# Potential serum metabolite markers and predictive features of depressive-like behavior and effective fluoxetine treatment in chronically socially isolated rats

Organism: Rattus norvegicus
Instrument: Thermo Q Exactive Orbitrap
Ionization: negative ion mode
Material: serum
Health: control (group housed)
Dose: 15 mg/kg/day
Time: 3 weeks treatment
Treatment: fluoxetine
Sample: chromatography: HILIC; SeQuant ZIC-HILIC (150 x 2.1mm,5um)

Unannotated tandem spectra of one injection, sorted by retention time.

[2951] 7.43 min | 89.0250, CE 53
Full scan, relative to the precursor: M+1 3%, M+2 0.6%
#m/z | height
71.0140 | 3
87.0092 | 2
89.0251 | 100

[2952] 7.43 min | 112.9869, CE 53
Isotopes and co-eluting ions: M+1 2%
#m/z | height
68.9958 | 100
88.8701 | 4
98.1030 | 4
112.9873 | 7

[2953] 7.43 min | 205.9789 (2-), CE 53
#m/z | height
79.9578 | 100
91.0197 | 6
132.0231 | 6
166.0010 | 37
166.5027 | 17
195.0463 | 13
196.0490 | 5
223.0406 | 9
252.0429 | 32
253.0463 | 10

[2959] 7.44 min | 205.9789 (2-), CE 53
#m/z | height
79.9577 | 100
81.9535 | 31
166.0013 | 15
166.5030 | 13
167.0002 | 13
195.0457 | 13
196.0494 | 10
223.0406 | 10
252.0424 | 31
253.0462 | 17

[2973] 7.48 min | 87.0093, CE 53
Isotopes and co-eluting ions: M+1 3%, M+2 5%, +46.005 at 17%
#m/z | height
70.8344 | 10
71.6775 | 11
87.0094 | 100

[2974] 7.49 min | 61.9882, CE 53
#m/z | height
61.9882 | 100

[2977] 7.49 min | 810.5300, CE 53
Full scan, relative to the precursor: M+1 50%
#m/z | height
73.1004 | 3
78.9594 | 100
96.9701 | 4
138.1202 | 3
152.9971 | 10
283.2644 | 24
340.1599 | 4
448.6985 | 5
810.5309 | 30

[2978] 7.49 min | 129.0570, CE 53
#m/z | height
52.0444 | 43
84.9435 | 100
91.9728 | 65
91.9774 | 60

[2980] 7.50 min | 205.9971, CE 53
#m/z | height
79.9576 | 100
91.0194 | 9
132.0226 | 4
135.0097 | 2
153.0205 | 1
166.0010 | 23
167.0512 | 5
195.0457 | 15

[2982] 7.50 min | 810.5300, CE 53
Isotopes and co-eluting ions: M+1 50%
#m/z | height
78.9593 | 100
91.9751 | 25
152.9970 | 7
248.8105 | 6
283.2646 | 14
284.2680 | 9

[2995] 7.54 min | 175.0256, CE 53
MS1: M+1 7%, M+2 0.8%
#m/z | height
52.5346 | 11
57.5472 | 10
66.9788 | 11
76.4668 | 10
87.0093 | 100
133.8849 | 10
140.5309 | 11
151.2886 | 11

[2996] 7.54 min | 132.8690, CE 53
#m/z | height
71.0141 | 61
72.9932 | 21
115.0050 | 100

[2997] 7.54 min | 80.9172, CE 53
#m/z | height
80.9172 | 100

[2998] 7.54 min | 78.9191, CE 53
#m/z | height
78.9192 | 100

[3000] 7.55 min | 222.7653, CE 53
#m/z | height
69.9488 | 5
78.9193 | 76
80.9172 | 46
91.9741 | 7
222.7654 | 100

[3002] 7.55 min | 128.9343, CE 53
#m/z | height
51.9101 | 70
55.2611 | 70
65.4385 | 88
66.8427 | 100
69.3260 | 92
84.9433 | 87
110.6507 | 94
115.8591 | 93

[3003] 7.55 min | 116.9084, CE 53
#m/z | height
64.9239 | 29
71.0502 | 62
73.0297 | 100
90.8964 | 35
91.9744 | 74
99.9266 | 70
110.9035 | 40

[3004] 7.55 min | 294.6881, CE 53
#m/z | height
78.9192 | 100
80.9172 | 57
91.9737 | 4
143.1021 | 2
294.6885 | 35

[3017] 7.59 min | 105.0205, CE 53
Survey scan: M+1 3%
#m/z | height
59.0137 | 17
72.9933 | 41
75.0090 | 23
105.0205 | 100

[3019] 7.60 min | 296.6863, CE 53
#m/z | height
78.9192 | 45
80.9172 | 100
91.9757 | 2
296.6864 | 32

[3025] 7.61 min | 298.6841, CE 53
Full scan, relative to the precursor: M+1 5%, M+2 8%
#m/z | height
78.9192 | 4
80.9173 | 100
91.9757 | 2
142.9023 | 1
248.8985 | 1
275.2636 | 1
298.6846 | 23

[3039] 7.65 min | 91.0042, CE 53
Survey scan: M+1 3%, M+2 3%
#m/z | height
50.7771 | 82
66.7873 | 100

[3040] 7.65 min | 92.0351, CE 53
#m/z | height
57.0323 | 7
66.6007 | 8
69.8128 | 6
70.6570 | 6
71.7963 | 7
74.6210 | 6
77.6614 | 6
82.1436 | 7
89.8040 | 6
92.0352 | 100

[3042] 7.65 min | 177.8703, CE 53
#m/z | height
68.0428 | 10
78.9192 | 92
80.9171 | 100
91.9752 | 21
117.8456 | 11
134.1787 | 12

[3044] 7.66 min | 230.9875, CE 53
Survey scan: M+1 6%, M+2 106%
#m/z | height
55.6656 | 8
57.2114 | 8
58.6073 | 9
64.5370 | 9
78.9192 | 100
84.0750 | 9
86.2592 | 8
96.4235 | 9
105.9320 | 10
107.6167 | 9

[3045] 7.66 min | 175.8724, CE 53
#m/z | height
60.1277 | 9
61.7195 | 8
69.3045 | 8
73.3215 | 8
74.8657 | 7
78.9191 | 100
79.3314 | 8
110.0783 | 11
132.7752 | 9
146.0041 | 9

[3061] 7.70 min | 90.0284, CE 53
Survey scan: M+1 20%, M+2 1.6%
#m/z | height
50.7171 | 2
52.3027 | 3
58.1900 | 3
60.5771 | 2
63.0978 | 4
70.4321 | 3
72.0172 | 3
90.0285 | 100

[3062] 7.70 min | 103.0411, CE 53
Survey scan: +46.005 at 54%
#m/z | height
50.9896 | 18
57.0344 | 78
59.0137 | 100
73.0297 | 52
103.0411 | 76

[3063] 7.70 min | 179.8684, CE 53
#m/z | height
80.9172 | 100
91.9734 | 6
162.8425 | 5
179.8688 | 6

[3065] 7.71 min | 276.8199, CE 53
#m/z | height
57.0323 | 18
61.8974 | 16
78.9194 | 60
80.9172 | 100
91.9723 | 28
91.9773 | 22
177.8718 | 25
